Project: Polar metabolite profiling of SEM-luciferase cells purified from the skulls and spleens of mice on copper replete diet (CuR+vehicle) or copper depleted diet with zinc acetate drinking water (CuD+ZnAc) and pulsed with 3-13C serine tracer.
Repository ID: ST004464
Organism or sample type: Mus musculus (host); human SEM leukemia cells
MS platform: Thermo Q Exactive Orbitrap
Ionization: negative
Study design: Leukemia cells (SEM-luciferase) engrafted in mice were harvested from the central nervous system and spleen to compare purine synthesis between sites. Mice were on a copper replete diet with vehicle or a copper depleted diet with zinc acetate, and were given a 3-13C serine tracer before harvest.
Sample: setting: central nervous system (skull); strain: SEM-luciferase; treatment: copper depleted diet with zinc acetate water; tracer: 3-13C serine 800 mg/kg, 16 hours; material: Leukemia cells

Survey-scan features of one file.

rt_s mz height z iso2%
835 175.062 2.1e5 - -
836 170.996 1.3e5 - -
837 129.020 4.4e6 - -
837 101.025 4.1e6 - -
837 112.988 6.6e5 - -
837 271.010 1.5e5 - -
841 349.032 1.5e5 - -
841 319.014 1.5e5 - -
842 125.900 2.2e5 - -
843 333.048 5.0e5 - -
843 285.026 2.5e5 - -
843 349.043 1.6e5 - -
844 134.048 2.7e6 - -
844 348.030 6.2e5 - -
848 112.988 5.8e5 - -
848 126.056 3.7e5 - -
848 125.901 2.5e5 - -
850 175.019 1.6e5 - -
851 123.999 2.0e6 - -
853 129.020 4.2e6 - -
853 175.033 1.8e5 - -
854 101.025 3.5e6 - -
854 442.934 3.7e5 1 -
854 293.064 1.3e5 - -
856 145.099 1.3e6 - -
857 195.087 8.6e5 - -
857 174.102 2.0e5 - -
860 131.083 2.9e6 1 -
860 183.113 1.9e6 - -
860 505.979 6.0e5 1 -
860 178.060 3.6e5 - -
860 369.200 3.4e5 - -
860 138.094 3.3e5 - -
860 431.048 1.6e5 - -
860 293.054 1.5e5 - -
860 228.994 1.4e5 - -
861 105.020 1.4e6 - -
861 252.487 4.1e5 - -
861 156.078 3.5e5 - -
862 134.048 2.7e6 - -
862 96.970 2.3e6 - -
862 127.004 1.5e6 - -
862 116.929 1.4e6 - -
862 155.000 8.3e5 - -
862 226.997 4.2e5 - -
862 235.079 2.6e5 - -
863 123.999 2.1e6 - -
863 197.978 2.3e5 - -
867 101.025 3.1e6 - -
867 80.965 1.7e6 - -
867 112.988 5.5e5 - -
867 259.047 2.5e5 - -
870 254.982 7.1e5 - -
870 277.057 2.5e5 - -
870 197.979 1.9e5 - -
872 135.030 4.4e6 - -
872 125.901 2.0e5 - -
874 313.908 1.4e5 - -
875 112.938 5.3e5 - -
876 519.051 3.9e5 1 -
877 155.000 7.1e5 - -
877 325.912 6.1e5 - -
877 254.016 5.5e5 - -
877 134.895 5.1e5 - -
877 112.988 4.8e5 - -
877 309.917 1.9e5 - -
877 311.881 1.8e5 - -
878 426.956 1.7e5 - -
879 125.900 2.1e5 - -
882 229.977 1.3e6 1 -
882 117.929 2.0e5 - -
882 197.980 1.9e5 - -
882 197.997 1.7e5 - -
882 449.107 1.6e5 - -
883 135.030 4.5e6 - -
883 129.020 4.0e6 - -
883 185.987 4.1e5 - -
883 505.990 1.7e5 - -
884 112.988 5.1e5 - -
884 187.121 2.9e5 - -
886 313.879 1.3e5 - -
888 101.025 3.2e6 - -
888 134.048 2.5e6 - -
888 80.965 1.5e6 - -
888 127.004 1.4e6 - -
888 129.031 6.7e5 - -
888 136.892 2.0e5 - -
889 96.970 2.1e6 - -
890 373.043 2.0e5 - -
890 125.900 2.0e5 - -
891 175.018 1.9e5 - -
894 111.009 1.9e6 - -
894 175.019 1.5e5 - -
895 101.025 3.1e6 - -
896 295.886 3.6e5 - -
897 116.929 1.7e6 - -
897 112.988 5.1e5 - -
897 274.951 2.2e5 - -
897 175.033 1.6e5 - -
898 236.006 1.6e5 - -
902 96.970 1.9e6 - -
903 254.982 2.0e6 1 4
903 80.965 1.5e6 - -
903 105.020 1.3e6 - -
910 135.030 4.3e6 - -
910 197.978 1.9e5 - -
911 129.020 3.5e6 - -
911 101.025 2.8e6 - -
911 134.048 2.4e6 - -
911 96.970 1.9e6 - -
911 125.901 2.0e5 - -
911 396.972 1.4e5 - -
918 204.977 1.5e5 - -
919 135.030 4.0e6 - -
919 129.020 3.3e6 - -
919 378.989 5.7e5 - -
919 292.983 1.5e5 - -
920 101.025 3.1e6 - -
920 155.000 8.7e5 - -
920 168.984 4.6e5 1 -
920 432.943 3.4e5 - -
920 183.971 2.2e5 - -
920 153.991 1.4e5 - -
922 426.956 9.1e5 1 -
922 322.981 6.4e5 - -
922 212.974 4.1e5 - -
922 167.976 4.0e5 - -
922 275.980 1.3e5 - -
923 366.971 7.2e5 1 8
923 510.887 5.0e5 1 -
923 414.952 1.6e5 - -
923 102.742 1.3e5 - -
923 454.925 1.3e5 - -
926 319.970 1.3e5 - -
928 135.030 4.2e6 - -
928 96.970 1.9e6 - -
928 111.009 1.8e6 - -
928 127.004 1.3e6 - -
928 197.978 2.0e5 - -
929 101.025 2.8e6 - -
930 197.980 1.5e5 - -
931 229.000 1.4e5 - -
932 155.000 7.4e5 - -
935 444.949 4.9e5 - -
936 129.020 3.9e6 - -
936 101.025 3.4e6 - -
936 111.009 1.9e6 - -
936 127.004 1.3e6 - -
936 125.900 1.8e5 - -
938 141.002 1.2e6 1 -
938 245.954 2.5e5 - -
938 335.009 1.5e5 - -
939 89.025 1.0e6 - -
939 382.967 5.5e5 1 -
939 225.005 3.1e5 - -
939 184.992 3.0e5 - -
942 175.018 1.3e5 - -
944 271.988 2.0e6 1 6
945 123.999 1.8e6 - -
946 80.965 1.7e6 - -
946 362.994 2.4e5 - -
946 227.998 2.3e5 - -
946 444.967 1.8e5 - -
946 197.980 1.5e5 - -
947 135.030 4.2e6 - -
947 365.010 1.4e5 - -
949 192.912 1.5e5 - -
949 197.996 1.4e5 - -
949 396.972 1.3e5 - -
950 125.900 1.7e5 - -
955 197.997 1.6e5 - -
957 135.030 4.5e6 - -
958 194.906 2.3e6 - -
958 116.929 1.1e6 - -
958 389.477 2.6e5 2 -
964 106.996 3.3e6 - -
964 155.000 7.6e5 - -
964 288.951 2.0e5 - -
965 363.978 3.9e6 1 5
965 195.906 4.1e5 - -
965 125.901 1.7e5 - -
965 175.018 1.4e5 - -
966 272.884 5.4e5 - -
969 105.020 1.3e6 - -
969 231.975 1.8e5 - -
970 135.030 4.1e6 - -
970 112.988 4.3e5 - -
971 134.048 2.3e6 - -
971 96.970 1.7e6 - -
971 111.009 1.6e6 - -
971 127.004 1.3e6 - -
972 353.976 3.2e5 - -
980 129.020 3.3e6 - -
980 96.970 1.6e6 - -
980 114.056 1.0e6 - -
980 112.988 4.1e5 - -
982 261.967 2.6e5 - -
982 381.989 2.0e5 - -
985 235.954 2.7e5 - -
989 129.020 3.3e6 - -
